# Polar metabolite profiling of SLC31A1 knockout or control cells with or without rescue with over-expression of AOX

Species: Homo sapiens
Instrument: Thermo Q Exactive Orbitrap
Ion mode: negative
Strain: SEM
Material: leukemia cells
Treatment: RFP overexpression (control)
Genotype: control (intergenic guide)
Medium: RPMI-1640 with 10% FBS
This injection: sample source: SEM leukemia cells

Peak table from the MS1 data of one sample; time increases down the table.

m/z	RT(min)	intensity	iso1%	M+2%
182.028	1.55	8.1e4	-	-
330.980	1.55	7.1e4	-	-
347.035	1.57	1.6e6	15	-
454.969	1.57	1.4e6	19	-
420.034	1.57	5.0e5	21	-
382.999	1.57	1.7e5	-	-
290.991	1.57	1.7e5	-	-
275.979	1.57	9.3e5	-	-
180.013	1.57	9.2e5	-	-
408.981	1.57	7.8e5	24	21
276.988	1.57	7.4e5	14	-
722.518	1.57	6.2e5	34	-
260.993	1.57	6.1e5	21	18
224.003	1.57	5.2e5	-	-
750.551	1.57	4.6e5	50	-
212.003	1.57	4.4e5	-	-
844.578	1.57	4.1e5	-	-
168.966	1.57	3.2e5	-	-
869.582	1.57	3.0e5	-	-
742.543	1.57	3.0e5	-	-
151.981	1.57	2.8e5	-	-
94.753	1.57	2.4e5	-	-
843.567	1.57	2.3e5	-	-
872.607	1.57	2.3e5	-	-
94.115	1.57	2.2e5	-	-
105.751	1.57	2.2e5	-	-
765.533	1.57	2.2e5	-	-
241.218	1.57	2.1e5	-	-
334.002	1.57	2.0e5	-	-
135.986	1.57	1.9e5	-	-
366.983	1.57	1.8e5	-	-
892.577	1.57	1.7e5	-	-
108.004	1.57	1.7e5	-	-
341.061	1.57	1.7e5	-	-
106.995	1.57	1.7e5	-	-
388.061	1.57	1.7e5	-	-
210.041	1.57	1.6e5	-	-
896.607	1.57	1.6e5	-	-
738.512	1.57	1.5e5	-	-
363.979	1.57	1.4e5	-	-
265.148	1.57	1.4e5	-	-
154.985	1.57	1.3e5	-	-
223.029	1.57	1.2e5	-	-
698.562	1.57	1.1e5	-	-
867.566	1.57	9.6e4	-	-
150.015	1.57	9.5e4	-	-
289.024	1.57	9.1e4	-	-
269.213	1.57	8.4e4	-	-
327.164	1.57	7.8e4	-	-
714.513	1.57	7.8e4	-	-
329.192	1.57	7.6e4	-	-
91.178	1.57	7.0e4	-	-
426.997	1.59	2.4e5	-	-
227.202	1.60	4.0e5	-	-
248.080	1.60	3.3e5	24	-
239.129	1.60	1.6e5	-	-
790.533	1.60	1.1e5	-	-
318.999	1.60	9.8e4	-	-
229.987	1.60	8.1e4	-	-
846.594	1.62	1.2e6	47	-
792.545	1.62	1.1e6	47	19
309.171	1.62	8.3e5	20	-
818.561	1.62	7.3e5	52	-
549.960	1.62	7.3e5	-	-
870.594	1.62	6.0e5	47	-
842.563	1.62	5.0e5	-	-
868.578	1.62	5.0e5	-	-
798.255	1.62	3.4e5	-	-
274.003	1.62	2.2e5	-	-
894.592	1.62	2.0e5	56	-
845.581	1.62	1.7e5	-	-
154.003	1.62	1.5e5	-	-
854.599	1.62	1.5e5	-	-
806.561	1.62	1.4e5	-	-
866.562	1.62	1.3e5	-	-
229.017	1.62	1.3e5	-	-
230.995	1.62	1.2e5	-	-
233.155	1.62	1.2e5	-	-
716.528	1.62	1.1e5	-	-
556.307	1.62	1.1e5	-	-
269.140	1.62	1.0e5	-	-
251.483	1.62	1.0e5	-	-
226.108	1.62	8.8e4	-	-
873.611	1.62	8.7e4	-	-
316.011	1.62	8.2e4	-	-
897.611	1.62	8.0e4	-	-
349.030	1.62	6.9e4	-	-
338.107	1.62	6.6e4	-	-
239.060	1.64	1.4e5	-	-
457.975	1.64	6.8e4	-	-
528.273	1.65	3.8e5	24	14
804.582	1.65	8.0e4	-	-
170.995	1.65	7.1e4	-	-
152.985	1.67	1.2e5	-	-
303.234	1.67	8.4e4	-	-
832.576	1.67	8.2e4	-	-
821.580	1.70	9.6e5	27	-
763.567	1.70	5.7e5	47	-
258.008	1.70	2.3e5	-	-
185.155	1.70	1.4e5	-	-
